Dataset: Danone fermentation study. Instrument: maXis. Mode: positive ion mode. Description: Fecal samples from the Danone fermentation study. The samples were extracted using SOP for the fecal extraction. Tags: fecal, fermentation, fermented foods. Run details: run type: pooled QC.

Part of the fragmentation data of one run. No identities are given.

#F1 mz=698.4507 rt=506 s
MZ: 87.0437 88.0476 145.0878 203.1258 229.1427 261.1710 675.4532 695.9723 696.4747 698.4514
norm. int.: 18 2 3 2 3 2 2 22 20 100

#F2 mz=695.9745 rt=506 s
MZ: 87.0443 99.0795 117.0875 145.0853 200.1190 675.4495 675.9466 693.5071 694.0001 695.9733
norm. int.: 63 8 8 12 19 13 9 13 9 100

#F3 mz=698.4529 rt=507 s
MZ: 81.0314 87.0440 117.0941 229.1386 675.4453 675.9572 676.4536 695.9748 696.4763 698.4525
norm. int.: 2 23 2 2 3 3 2 37 26 100

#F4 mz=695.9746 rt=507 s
MZ: 87.0438 117.0929 203.1277 229.1466 233.1789 258.1626 261.1696 693.5046 693.9985 695.9775
norm. int.: 57 11 11 13 10 15 10 13 18 100

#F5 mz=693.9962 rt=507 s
MZ: 87.0454 117.0905 145.0830 200.1232 203.1195 229.1412 261.1721 279.2018 567.8703 692.4750
norm. int.: 100 17 13 25 14 28 12 12 12 15

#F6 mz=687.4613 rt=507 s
MZ: 81.0299 87.0440 101.0956 117.0923 200.1208 203.1274 229.1458 233.1781 258.1682 685.4370
norm. int.: 13 100 8 20 20 22 26 12 13 14

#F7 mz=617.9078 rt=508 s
MZ: 157.1206 206.1424 235.1630 337.1051 338.1163 456.1509 614.9322 615.4337 615.5806 617.9088
norm. int.: 11 8 10 14 11 12 21 12 11 100

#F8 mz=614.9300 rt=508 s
MZ: 81.0317 157.1241 325.2136 337.1082 529.4281 606.9283 611.3895 611.8882 612.3889 614.9326
norm. int.: 18 62 19 29 17 18 46 100 42 41

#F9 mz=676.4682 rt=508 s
MZ: 87.0428 99.0808 117.0919 175.1248 244.1615 293.2268 337.1041 338.1081 365.1358 366.1373
norm. int.: 10 4 8 4 3 3 48 8 100 6

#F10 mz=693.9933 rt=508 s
MZ: 87.0441 117.0873 176.1418 200.1213 229.1437 287.1826 675.4389 691.4492 691.4836 692.4648
norm. int.: 100 51 22 25 33 20 23 33 22 24

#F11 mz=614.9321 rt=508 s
MZ: 87.0430 99.0800 157.1228 206.1377 337.1078 390.2920 611.4005 611.8959 612.4045 614.9278
norm. int.: 28 56 60 34 30 31 100 50 93 75

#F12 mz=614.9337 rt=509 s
MZ: 157.1237 175.1219 206.1384 336.1478 371.2406 587.4940 611.3937 611.8909 613.3416 614.9330
norm. int.: 41 32 58 38 31 34 41 100 40 88

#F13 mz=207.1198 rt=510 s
MZ: 83.0627 84.0648 124.0874 125.0692 148.0870 149.0732 149.0904 165.1134 166.0984 167.1043
norm. int.: 14 5 41 15 51 7 5 100 39 5

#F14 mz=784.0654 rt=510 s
MZ: 117.0898 175.1308 184.0729 186.1264 233.1739 244.1613 337.1130 565.4041 781.5115 784.0580
norm. int.: 40 34 15 26 22 17 13 12 16 100

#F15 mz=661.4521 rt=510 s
MZ: 87.0446 157.1252 200.1196 305.8813 337.1076 635.0123 658.9445 658.9840 659.4743 661.4499
norm. int.: 22 9 11 12 14 10 13 14 21 100

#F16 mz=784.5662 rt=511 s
MZ: 117.0929 175.1327 186.1229 215.1451 233.1703 291.2251 337.1074 776.0623 783.0283 784.5648
norm. int.: 58 27 15 17 18 20 23 20 19 100

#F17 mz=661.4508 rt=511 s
MZ: 87.0461 136.0611 157.1209 235.1590 264.1784 337.1122 658.6240 658.9802 659.4870 661.4530
norm. int.: 10 7 13 9 8 7 8 12 18 100

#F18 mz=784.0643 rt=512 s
MZ: 117.0905 175.1328 215.1436 244.1703 273.1872 331.2259 337.1040 775.5469 776.0449 784.0623
norm. int.: 23 24 12 15 17 12 14 19 15 100

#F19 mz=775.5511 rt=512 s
MZ: 117.0912 118.0931 175.1339 186.1235 215.1467 233.1773 234.1803 244.1667 291.2203 331.2085
norm. int.: 100 11 25 15 24 28 11 31 11 14

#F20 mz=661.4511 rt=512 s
MZ: 87.0450 99.0799 117.0884 157.1214 264.1830 614.7558 657.1720 658.9714 659.4761 661.4539
norm. int.: 8 8 6 5 4 4 5 5 12 100

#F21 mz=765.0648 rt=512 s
MZ: 99.0794 117.0907 118.0925 175.1339 184.0735 204.1537 233.1739 234.1798 337.1046 407.2964
norm. int.: 10 100 10 57 17 21 32 12 20 11

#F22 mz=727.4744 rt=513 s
MZ: 87.0451 117.0925 229.1465 338.1115 475.2825 704.4698 720.1409 725.0046 725.4924 727.4739
norm. int.: 23 5 6 4 6 6 4 35 27 100

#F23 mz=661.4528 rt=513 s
MZ: 157.1259 206.1335 215.1630 235.1611 284.8055 337.1101 658.9719 659.4773 659.8998 661.4517
norm. int.: 12 7 6 6 4 5 6 12 4 100

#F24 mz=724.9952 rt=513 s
MZ: 81.0303 87.0438 229.1458 233.1729 261.1671 316.2049 359.2066 704.4727 723.0257 724.9999
norm. int.: 13 66 25 14 21 14 18 13 35 100

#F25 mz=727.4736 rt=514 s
MZ: 87.0439 117.0928 200.1202 203.1278 287.1876 337.1037 704.4633 724.9989 725.4995 727.4744
norm. int.: 24 5 3 5 6 3 4 32 35 100

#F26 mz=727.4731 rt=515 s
MZ: 87.0434 115.0747 200.1204 203.1242 337.1058 704.9692 724.9162 724.9942 725.4980 727.4734
norm. int.: 20 3 3 3 5 4 2 39 31 100

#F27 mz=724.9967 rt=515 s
MZ: 87.0438 175.1334 203.1250 261.1704 337.1020 704.9723 705.4440 722.5255 723.0178 724.9995
norm. int.: 81 16 18 9 16 16 9 18 26 100

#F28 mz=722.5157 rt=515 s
MZ: 87.0435 117.0895 145.0852 175.1354 200.1213 203.1292 229.1417 258.1583 704.4614 722.5172
norm. int.: 100 21 15 17 24 18 27 22 15 43

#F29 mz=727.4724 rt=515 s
MZ: 81.0305 87.0443 200.1231 203.1331 229.1376 337.1066 704.4740 724.9974 725.5001 727.4747
norm. int.: 2 10 6 4 2 4 4 32 27 100

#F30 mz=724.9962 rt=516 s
MZ: 87.0432 117.0902 200.1220 203.1282 229.1388 313.1961 337.1053 722.5163 723.0251 724.9976
norm. int.: 100 18 13 10 10 10 20 21 13 95

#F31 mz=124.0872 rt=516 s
MZ: 115.9660 124.0874
norm. int.: 2 100

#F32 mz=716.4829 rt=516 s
MZ: 81.0303 87.0435 117.0935 145.0837 157.1238 175.1311 200.1231 203.1289 229.1435 229.8688
norm. int.: 36 100 18 17 15 12 45 23 44 13

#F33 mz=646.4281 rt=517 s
MZ: 115.9571 117.0886 157.1246 235.1592 322.2217 337.1046 365.1310 643.9532 644.4563 646.4299
norm. int.: 4 5 8 6 5 100 7 19 9 68

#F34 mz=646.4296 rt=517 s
MZ: 115.0742 157.1275 175.1256 206.1400 336.1087 337.1048 623.4371 643.9586 644.4545 646.4286
norm. int.: 5 7 6 5 5 95 7 13 18 100

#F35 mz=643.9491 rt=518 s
MZ: 99.0796 115.0785 157.1203 206.1401 283.2665 337.1057 640.4088 640.9041 641.4274 643.9504
norm. int.: 28 41 15 42 14 17 38 47 28 100

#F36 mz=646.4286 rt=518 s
MZ: 157.1212 158.1280 206.1366 264.1775 273.2036 337.1068 623.4214 643.9493 644.4546 646.4285
norm. int.: 4 4 6 6 5 48 7 13 23 100

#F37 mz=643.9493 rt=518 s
MZ: 87.0441 157.1186 206.1458 337.1011 349.2726 640.4053 640.8959 641.0939 641.9515 643.9492
norm. int.: 15 30 37 17 20 38 42 18 15 100

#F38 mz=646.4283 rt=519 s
MZ: 81.0317 87.0388 235.1639 337.0620 337.1045 338.1077 643.5024 643.9467 644.4582 646.4280
norm. int.: 5 5 7 5 82 9 5 28 22 100

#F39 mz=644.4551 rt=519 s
MZ: 99.0791 117.0894 157.1220 175.1311 273.2020 640.9026 641.4360 641.4777 642.4819 644.4477
norm. int.: 79 59 71 63 67 62 100 70 73 60

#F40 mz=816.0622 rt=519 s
MZ: 117.0922 175.1348 267.1675 337.1049 338.1150 438.2884 813.0952 813.5746 814.0889 816.0665
norm. int.: 15 9 10 9 11 12 18 17 10 100

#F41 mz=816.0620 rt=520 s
MZ: 117.0907 175.1313 233.1735 337.1018 447.3000 813.0837 813.5775 814.0892 814.5338 816.0632
norm. int.: 10 7 7 11 5 14 12 10 8 100

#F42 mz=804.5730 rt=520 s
MZ: 99.0827 117.0916 118.0947 175.1327 215.1454 233.1769 244.1686 273.1909 337.0989 445.3359
norm. int.: 26 100 18 31 19 25 16 16 30 18

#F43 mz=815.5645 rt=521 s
MZ: 99.0793 117.0900 175.1367 184.0737 337.1051 365.1342 467.3075 813.0859 813.5875 815.5629
norm. int.: 3 12 3 3 6 3 3 17 18 100

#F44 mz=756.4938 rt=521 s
MZ: 87.0428 115.0745 184.0737 229.1380 337.1001 338.1111 733.9960 754.0151 754.5224 756.4876
norm. int.: 31 9 15 10 37 9 13 28 25 100

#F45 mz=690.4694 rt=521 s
MZ: 117.0899 137.1097 157.1261 337.0966 530.3630 687.4769 687.9899 688.0399 688.4908 690.4716
norm. int.: 7 4 5 7 5 5 14 5 16 100

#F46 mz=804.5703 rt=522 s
MZ: 81.0327 117.0911 175.1321 186.1250 215.1459 233.1759 244.1596 273.1745 273.1918 337.1052
norm. int.: 15 100 31 41 67 50 21 18 21 17

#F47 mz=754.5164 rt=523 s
MZ: 81.0294 87.0430 200.1241 337.1051 417.2490 733.4948 733.9921 751.5314 752.0491 754.5151
norm. int.: 13 100 18 31 19 14 16 14 22 80

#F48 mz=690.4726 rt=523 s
MZ: 99.0787 157.1242 175.1321 190.9054 206.1342 235.1500 686.8141 687.9954 688.5015 690.4740
norm. int.: 7 8 9 6 10 5 8 11 14 100

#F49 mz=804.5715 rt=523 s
MZ: 81.0307 99.0801 115.0762 117.0900 175.1316 186.1255 215.1420 233.1728 302.2102 795.5289
norm. int.: 20 9 10 100 44 28 18 19 9 9

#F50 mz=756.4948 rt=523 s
MZ: 87.0442 184.0745 203.1266 258.1641 337.1036 733.4921 734.4872 754.0161 754.5159 756.4941
norm. int.: 21 4 4 3 10 4 3 39 37 100

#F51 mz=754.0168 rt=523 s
MZ: 87.0442 203.1268 337.1066 417.2398 704.9681 733.4885 733.9971 751.5493 752.0409 754.0201
norm. int.: 63 11 20 11 10 22 11 15 23 100

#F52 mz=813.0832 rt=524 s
MZ: 117.0887 175.1350 215.1466 337.1034 350.2631 447.2921 728.9980 805.5687 810.6041 813.0898
norm. int.: 16 14 25 27 16 13 12 14 18 100

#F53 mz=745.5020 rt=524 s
MZ: 81.0310 87.0436 99.0798 117.0876 200.1231 203.1316 229.1441 258.1628 287.1898 745.5071
norm. int.: 17 100 14 18 21 19 13 20 13 11

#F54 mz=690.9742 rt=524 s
MZ: 99.0795 206.1413 235.1620 264.1796 337.1053 687.9955 688.4931 688.9962 689.4484 690.9775
norm. int.: 8 9 11 7 8 10 8 12 10 100

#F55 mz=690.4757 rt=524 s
MZ: 157.1212 190.9007 206.1439 229.1451 293.2021 687.4432 687.9835 688.4691 688.5114 690.4716
norm. int.: 7 8 7 5 5 5 14 6 12 100

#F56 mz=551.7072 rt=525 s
MZ: 117.0934 128.0713 175.1306 243.1760 282.2901 286.3159 298.3499 337.1078 517.8771 551.7006
norm. int.: 13 12 18 13 19 12 39 12 13 100

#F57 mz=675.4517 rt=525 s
MZ: 117.0890 157.1237 337.1050 338.1054 351.2383 365.1375 366.1398 672.9764 673.4675 675.4521
norm. int.: 6 10 66 9 6 100 11 15 6 63

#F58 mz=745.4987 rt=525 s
MZ: 81.0305 87.0435 88.0468 100.0833 145.0833 175.1293 203.1203 233.1766 258.1640 287.1842
norm. int.: 11 100 12 12 12 13 15 13 29 12

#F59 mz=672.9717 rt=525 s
MZ: 87.0424 157.1239 294.2036 337.1006 669.4366 669.9301 670.4614 670.9474 671.4431 672.9810
norm. int.: 50 29 18 53 82 64 100 23 22 57

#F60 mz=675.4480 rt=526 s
MZ: 99.0805 117.0921 157.1231 206.1373 337.1059 365.1369 366.1388 672.9652 673.4727 675.4490
norm. int.: 18 10 7 6 78 100 21 25 22 95
